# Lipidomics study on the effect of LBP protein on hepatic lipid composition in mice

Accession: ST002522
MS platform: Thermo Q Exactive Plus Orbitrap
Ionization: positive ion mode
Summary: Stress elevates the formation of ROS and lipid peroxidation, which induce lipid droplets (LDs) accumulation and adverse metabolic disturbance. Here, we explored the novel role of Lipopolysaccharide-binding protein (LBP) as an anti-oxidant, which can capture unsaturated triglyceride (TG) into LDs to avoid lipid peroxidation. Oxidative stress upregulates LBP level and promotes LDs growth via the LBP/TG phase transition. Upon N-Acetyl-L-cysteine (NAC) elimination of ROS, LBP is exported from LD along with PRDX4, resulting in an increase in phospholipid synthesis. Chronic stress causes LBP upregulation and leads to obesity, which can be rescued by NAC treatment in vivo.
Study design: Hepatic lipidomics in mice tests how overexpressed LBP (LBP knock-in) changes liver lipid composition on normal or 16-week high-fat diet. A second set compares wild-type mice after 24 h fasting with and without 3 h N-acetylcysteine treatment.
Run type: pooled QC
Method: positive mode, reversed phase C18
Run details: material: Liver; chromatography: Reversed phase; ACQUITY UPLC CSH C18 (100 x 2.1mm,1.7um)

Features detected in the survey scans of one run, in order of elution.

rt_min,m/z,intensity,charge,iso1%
7.81,1594.0815,1.3e7,1,97
7.81,201.6387,1.1e7,2,14
7.81,201.6447,7.4e6,-,-
7.81,1576.0335,5.3e6,1,97
7.81,201.8894,5.2e6,-,-
7.81,201.8954,3.8e6,-,-
7.81,802.5940,1.7e6,-,-
7.81,806.1489,1.3e6,-,-
7.81,692.5225,1.2e6,-,-
7.81,844.5225,9.8e5,-,-
7.83,1586.1132,1.5e7,1,97
7.83,828.5495,8.7e6,1,51
7.83,301.2244,2.9e6,-,-
7.83,647.5036,2.0e6,-,-
7.83,1638.1392,1.1e6,1,66
7.83,1574.1098,8.4e5,-,-
7.85,1536.0981,1.3e7,1,96
7.85,1560.0980,5.7e6,1,109
7.85,1568.0650,5.4e6,1,103
7.85,784.5103,5.0e6,-,-
7.85,814.5583,3.8e6,1,51
7.87,1547.0743,1.7e6,-,-
7.89,1494.0482,2.9e6,1,97
7.89,784.5536,2.1e6,-,-
7.89,597.4880,1.5e6,-,-
7.91,802.5348,5.3e6,1,59
7.91,842.5892,4.9e6,1,55
7.91,1518.0502,3.9e6,1,88
7.91,1526.0168,2.0e6,-,-
7.91,1542.0491,1.5e6,-,-
7.91,337.2727,1.5e6,-,-
7.91,429.3716,8.6e5,-,-
7.93,681.4722,5.7e6,1,45
7.93,1503.0619,2.3e6,1,66
7.93,742.5371,1.4e6,-,-
7.93,1554.0787,1.4e6,-,-
7.93,828.6046,1.2e6,-,-
7.93,866.5889,9.8e5,-,-
7.95,747.5160,1.3e7,1,53
7.95,726.5302,1.0e7,1,53
7.95,688.4909,3.7e6,1,53
7.95,584.5603,1.8e6,-,-
7.95,769.4973,1.8e6,-,-
7.95,850.5943,1.7e6,-,-
7.97,718.5375,5.8e6,1,40
7.97,814.5737,4.2e6,1,46
7.97,811.5711,1.4e6,-,-
7.97,720.4956,1.2e6,-,-
7.98,1588.1283,8.1e6,1,94
7.98,1529.0752,4.0e6,1,102
8.00,1538.1134,1.3e7,1,100
8.00,719.5696,1.2e7,1,45
8.00,783.6384,5.1e6,-,-
8.00,783.6790,2.0e6,-,-
8.00,782.9534,2.0e6,2,121
8.00,783.1652,1.3e6,-,-
8.02,1532.0673,3.8e6,1,118
8.02,1555.0900,2.4e6,1,85
8.02,883.6881,1.1e6,-,-
8.04,790.5601,1.4e7,1,55
8.04,601.5186,8.6e6,1,40
8.04,1550.1128,7.1e6,1,115
8.04,857.5869,5.2e6,-,-
8.04,773.5309,3.4e6,1,41
8.04,734.5773,2.2e6,-,-
8.04,824.5773,1.7e6,-,-
8.04,782.1585,1.6e6,-,-
8.04,838.5372,1.5e6,-,-
8.04,1572.0893,1.4e6,-,-
8.06,602.4777,1.4e7,1,42
8.06,890.5732,8.4e6,1,50
8.06,613.5188,3.9e6,1,51
8.06,873.5463,2.9e6,-,-
8.06,820.5239,2.5e6,1,63
8.06,736.4894,1.3e6,-,-
8.06,844.5833,1.3e6,-,-
8.08,652.4933,1.4e7,1,36
8.08,826.5952,3.8e6,1,56
8.08,1238.8417,2.9e6,1,76
8.08,1497.0693,2.0e6,-,-
8.08,698.5341,1.2e6,-,-
8.10,678.5087,8.4e6,1,56
8.10,814.5353,7.3e6,1,55
8.10,854.5661,1.5e6,-,-
8.10,573.4865,1.2e6,-,-
8.10,274.2731,8.8e5,-,-
8.12,882.5988,8.9e6,1,66
8.12,816.5881,7.6e6,1,52
8.12,339.2885,6.3e6,1,23
8.12,792.5760,6.1e6,1,49
8.12,1547.0854,3.6e6,1,44
8.12,740.5580,3.5e6,1,53
8.12,623.5036,2.2e6,1,36
8.12,663.4528,1.7e6,-,-
8.14,775.5464,2.7e6,1,49
8.14,786.5040,1.9e6,1,51
8.14,1528.0342,1.9e6,1,115
8.14,1478.0167,1.1e6,-,-
8.14,1558.0904,1.1e6,-,-
8.16,776.5210,1.4e7,1,51
8.16,1502.0159,2.1e6,1,99
8.16,597.4875,1.2e6,-,-
8.18,790.5323,9.9e6,1,46
8.18,1520.0667,7.1e6,1,76
8.18,1494.0512,5.8e6,1,88
8.18,822.5971,1.8e6,-,-
8.20,1538.1125,9.8e6,1,90
8.20,578.4766,5.1e6,1,37
8.20,767.5339,3.0e6,-,-
8.20,704.5777,2.7e6,-,-
8.20,820.5824,1.8e6,-,-
8.20,1534.0793,1.8e6,-,-
8.20,750.5627,1.6e6,-,-
8.20,1470.0518,1.2e6,1,120
8.22,1500.0979,1.3e7,1,90
8.22,858.5964,4.3e6,1,83
8.22,766.5719,3.0e6,-,-
8.24,1550.1129,1.3e7,1,100
8.24,628.4925,4.2e6,-,-
8.24,1570.0802,3.2e6,1,95
8.24,1590.1390,3.2e6,-,-
8.30,403.2774,3.7e6,-,-
8.30,807.9712,2.8e6,-,-
8.31,807.4555,6.4e6,-,-
8.31,403.0265,4.2e6,2,55
8.32,403.5427,1.3e6,-,-
8.32,202.3961,1.2e6,-,-
8.32,403.2928,2.1e6,-,-
8.33,301.2295,1.2e7,-,-
8.34,806.6830,1.3e7,1,47
8.34,926.5747,7.2e6,1,55
8.34,1546.0830,7.7e6,1,98
8.34,604.4937,2.0e6,-,-
8.35,1577.1317,2.6e6,-,-
8.35,202.3916,1.6e6,-,-
8.36,714.5055,8.7e6,1,39
8.36,772.5258,5.3e6,1,39
8.36,806.4041,3.2e6,-,-
8.36,726.5055,2.5e6,-,-
8.37,1703.1254,3.4e6,-,-
8.37,768.5520,1.6e6,-,-
8.38,1406.1410,2.3e6,1,97
8.41,1535.1475,7.7e6,1,99
8.41,1576.1271,2.7e6,-,-
8.42,208.1423,1.4e7,2,14
8.42,208.1488,9.7e6,2,17
8.42,208.3995,5.0e6,-,-
8.43,208.3931,7.6e6,-,-
8.43,1512.0927,7.0e6,1,83
8.43,850.6051,2.2e6,-,-
8.45,725.5549,1.2e7,1,37
8.45,776.5769,6.9e6,1,54
8.45,628.4929,5.7e6,1,58
8.45,844.5216,5.7e6,-,-
8.45,369.3506,4.4e6,1,38
8.45,862.6220,4.1e6,-,-
8.45,728.5190,3.8e6,1,50
8.45,870.5398,2.6e6,1,64
8.45,790.5360,2.4e6,-,-
8.45,578.4766,1.8e6,-,-
8.47,584.5596,5.2e6,1,42
8.47,604.4930,4.2e6,-,-
8.47,884.6120,1.8e6,-,-
8.47,864.6237,1.7e6,-,-
8.47,383.3298,1.5e6,-,-
8.49,648.5195,7.4e6,1,47
8.51,704.5256,1.6e7,1,51
8.51,1598.1126,7.6e6,-,-
8.51,922.5786,7.0e6,1,68
8.51,1600.1228,5.0e6,1,49
8.51,752.5219,4.9e6,1,64
8.51,1624.1278,4.1e6,1,83
8.51,520.5080,2.4e6,-,-
8.51,1521.0680,1.3e6,-,-
8.53,754.5341,9.0e6,-,-
8.53,814.5346,8.1e6,-,-
8.53,738.6465,7.2e6,1,43
8.53,766.5731,4.5e6,1,42
8.55,1538.1128,1.4e7,1,91
8.55,796.5817,3.4e6,-,-
8.55,702.5060,3.2e6,-,-
8.55,762.5055,2.4e6,-,-
8.56,729.5901,1.3e7,1,52
8.56,804.5493,1.2e7,1,47
8.56,1497.0718,5.4e6,-,-
8.56,1570.0766,3.5e6,1,83
8.56,1597.1037,2.6e6,-,-
8.58,778.5376,2.8e6,-,-
8.60,783.5026,1.3e7,-,-
8.60,818.5660,2.1e6,-,-
8.62,391.0267,3.2e6,2,53
8.62,391.2775,3.1e6,-,-
8.64,1669.1237,8.1e6,1,102
8.65,887.5626,1.6e7,1,66
8.65,1651.0767,1.0e7,1,112
8.67,301.2295,9.4e6,-,-
8.68,604.4932,4.8e6,1,38
8.68,865.6415,2.8e6,-,-
8.68,786.5025,2.6e6,-,-
8.71,630.5086,1.0e7,1,32
8.71,1571.0841,2.3e6,-,-
8.72,748.5271,3.5e6,-,-
8.74,1598.1142,1.6e7,1,110
8.74,202.1425,1.4e7,-,-
8.74,680.5242,1.0e7,1,39
8.74,202.1486,8.4e6,-,-
8.74,202.3933,6.8e6,-,-
8.74,836.5417,6.2e6,1,78
8.74,872.5626,4.9e6,1,54
8.74,202.3993,4.3e6,-,-
8.76,540.5340,1.7e7,1,35
8.76,649.5182,8.9e6,1,47
8.76,749.5314,7.8e6,1,52
8.76,792.5790,3.9e6,-,-
8.76,756.5529,1.9e6,-,-
8.77,1568.1504,1.3e7,1,47
8.79,1508.0913,2.3e6,-,-
8.81,759.9558,3.7e6,-,-
8.83,301.2231,1.1e7,-,-
8.83,759.5063,9.4e6,-,-
8.83,379.2775,4.2e6,-,-
8.83,379.0267,4.2e6,2,57
8.84,759.4670,6.1e6,-,-
8.84,758.2056,4.6e6,-,-
8.84,757.2270,3.0e6,-,-
8.84,759.1980,2.3e6,-,-
8.86,301.2325,6.8e6,-,-
8.86,768.5523,2.3e6,-,-
8.87,780.5493,7.4e6,-,-
8.87,793.5465,2.1e6,-,-
8.87,682.5623,2.0e6,-,-
8.88,680.5233,1.3e7,1,39
8.88,1578.1444,1.1e7,1,76
8.88,700.5712,1.0e7,1,55
8.88,1564.1278,3.3e6,-,-
8.88,767.5277,2.1e6,-,-
8.89,816.5504,8.3e6,1,52
8.89,605.3156,3.5e6,-,-
8.91,1574.1145,5.4e6,1,119
8.91,837.5458,4.4e6,-,-
8.91,846.5990,3.9e6,-,-
8.93,690.5056,5.5e6,1,58
8.95,301.2286,1.1e7,-,-
8.97,1504.0348,6.0e6,1,84
8.97,762.5033,3.1e6,-,-
8.98,430.3794,2.6e6,-,-
8.98,841.6413,2.2e6,-,-
9.00,703.5740,3.7e6,1,55
9.00,847.6034,2.2e6,-,-
9.02,812.5419,1.7e7,-,-
9.02,874.5798,1.7e6,-,-
9.04,744.5543,1.2e7,1,38
9.04,778.5363,1.1e7,1,54
9.04,580.4925,5.2e6,1,37
9.04,1530.0488,4.7e6,1,71
9.04,826.5947,2.6e6,-,-
9.04,1555.1494,1.8e6,-,-
9.05,625.5186,1.5e7,1,41
9.05,603.5341,1.2e7,1,45
9.05,775.5469,5.4e6,1,53
9.05,788.5176,3.8e6,-,-
9.07,1574.1133,1.2e7,1,121
9.07,906.6040,4.5e6,-,-
9.07,1591.1482,3.6e6,-,-
9.07,1616.1587,3.2e6,1,112
9.07,202.3935,2.8e6,-,-
9.07,1573.0977,2.6e6,-,-
9.07,867.6575,2.5e6,-,-
9.07,629.5499,2.3e6,-,-
9.07,830.5664,1.9e6,-,-
9.09,202.1425,5.8e6,-,-
9.09,1559.0850,3.0e6,-,-
9.09,202.1485,3.0e6,-,-
9.09,1556.0622,2.6e6,1,99
9.09,1590.1438,2.3e6,-,-
9.09,898.5782,1.4e6,-,-
9.11,1592.1588,1.1e7,1,111
9.11,785.5017,4.1e6,-,-
9.11,784.4740,3.3e6,-,-
9.11,752.6056,3.3e6,-,-
9.11,861.6175,2.6e6,-,-
9.11,784.6924,2.0e6,-,-
9.11,838.5512,1.7e6,-,-
9.11,202.3990,1.6e6,-,-
9.12,1530.1459,2.7e6,1,116
9.14,1456.0341,1.0e7,1,74
9.14,1474.0810,9.7e6,1,86
9.16,770.5678,5.3e6,1,43
9.16,692.5577,5.1e6,1,35
9.16,738.5040,4.4e6,1,38
9.16,589.4815,3.3e6,-,-
9.16,1462.0789,2.9e6,-,-
9.16,1515.0601,2.7e6,-,-
9.16,817.6410,2.7e6,1,62
9.18,513.5355,2.6e6,-,-
9.18,918.6043,1.6e6,-,-
9.20,1512.0982,8.7e6,1,91
9.20,1494.0509,7.7e6,1,74
9.20,531.5465,5.7e6,1,28
9.20,844.6197,2.2e6,-,-
9.22,1580.1602,4.7e6,1,109
9.22,1554.1519,3.5e6,1,72
9.22,1562.1120,3.0e6,1,79
9.22,1606.1739,2.4e6,1,95
9.22,1536.0979,2.0e6,-,-
9.22,1579.1485,1.3e6,-,-
9.22,369.3505,1.2e6,-,-
9.23,524.5028,1.5e7,1,39
9.23,506.4923,8.6e6,1,36
9.23,1538.1133,6.4e6,1,93
9.23,1520.0661,5.9e6,1,86
9.23,1490.0514,4.4e6,1,101
9.23,818.5650,2.4e6,-,-
9.25,1509.0692,6.3e6,1,49
9.25,1516.0649,4.3e6,1,78
9.25,283.2048,3.7e6,-,-
9.25,1528.1231,3.2e6,1,30
9.25,747.6004,2.3e6,-,-
9.25,1515.1171,2.3e6,-,-
9.25,285.2416,2.0e6,-,-
9.25,1553.1326,2.0e6,-,-
9.25,1565.1318,1.3e6,-,-
9.27,601.5188,1.3e7,1,49
9.27,804.5515,6.5e6,1,67
9.27,1548.0965,1.9e6,1,85
9.27,843.6551,1.6e6,-,-
9.28,833.5868,4.3e6,-,-
9.28,361.2727,3.4e6,-,-
9.28,689.5140,2.9e6,-,-
9.28,385.2726,2.8e6,-,-
9.28,652.5503,1.9e6,1,65
9.28,788.5458,1.5e6,-,-
9.28,886.5797,1.3e6,-,-
9.30,680.5243,1.4e7,1,44
9.30,682.5396,1.3e7,1,46
9.30,718.5728,8.7e6,1,37
9.30,711.4950,4.8e6,1,51
9.30,807.6342,4.6e6,1,42
9.30,727.4702,1.7e6,-,-
9.30,591.5337,1.7e6,-,-
9.30,861.6665,1.5e6,-,-
9.30,386.2757,1.4e6,-,-
9.32,813.5451,7.8e6,-,-
9.32,790.5716,3.8e6,1,48
9.32,626.5336,2.1e6,-,-
9.32,838.5544,2.1e6,-,-
9.32,339.2885,1.5e6,-,-
9.32,905.5915,1.2e6,-,-
9.34,661.4800,4.4e6,1,53
9.34,625.5183,2.9e6,-,-
9.34,1534.0938,2.4e6,-,-
9.34,536.5025,2.4e6,-,-
9.34,387.2880,1.2e6,-,-
9.34,663.4527,9.5e5,-,-
9.34,480.3077,9.4e5,-,-
9.34,496.3384,8.6e5,-,-
9.35,615.4976,1.6e7,1,48
9.35,637.4795,1.0e7,1,39
9.35,886.6294,5.2e6,1,49
9.35,337.2727,4.7e6,-,-
9.35,335.2570,4.4e6,-,-
9.35,311.2571,3.8e6,1,26
9.35,597.4870,2.9e6,-,-
9.35,639.4978,2.9e6,1,43
9.35,677.4537,1.7e6,-,-
9.35,1531.0556,1.5e6,-,-
9.35,704.5777,1.5e6,-,-
9.35,826.5948,1.1e6,-,-
9.37,754.5370,1.4e7,1,60
9.37,816.5870,4.3e6,-,-
9.37,804.5890,2.6e6,-,-
9.37,653.4531,2.2e6,-,-
9.39,1538.1124,6.0e6,1,89
9.39,1532.0616,5.3e6,1,79
9.39,788.5171,1.8e6,-,-
9.40,735.5719,1.1e7,1,21
9.40,820.6201,9.9e6,1,57
9.40,799.6033,9.0e6,-,-
9.40,650.5350,1.9e6,-,-
9.42,1606.1749,1.5e7,1,113
9.42,1592.1581,8.5e6,1,90
9.42,1618.1717,6.9e6,1,74
9.42,1628.1939,4.1e6,1,128
9.42,1616.1568,3.8e6,1,83
9.42,1640.1595,2.2e6,-,-
9.42,202.6469,1.5e6,-,-
9.44,835.6762,1.1e7,-,-
9.44,1644.1897,9.5e6,1,111
9.44,1576.1269,8.5e6,1,98
9.44,835.0353,6.1e6,2,149
9.44,954.6034,4.8e6,1,64
9.44,906.6028,2.0e6,-,-
9.44,417.0434,1.6e6,-,-
9.46,208.9034,1.4e7,-,-
9.46,836.0497,2.6e6,-,-
9.48,834.1700,4.4e6,1,53
9.49,1626.1428,3.3e6,1,90
9.49,335.2571,2.2e6,-,-
9.51,615.4979,9.3e6,-,-
9.51,670.5398,6.5e6,1,63
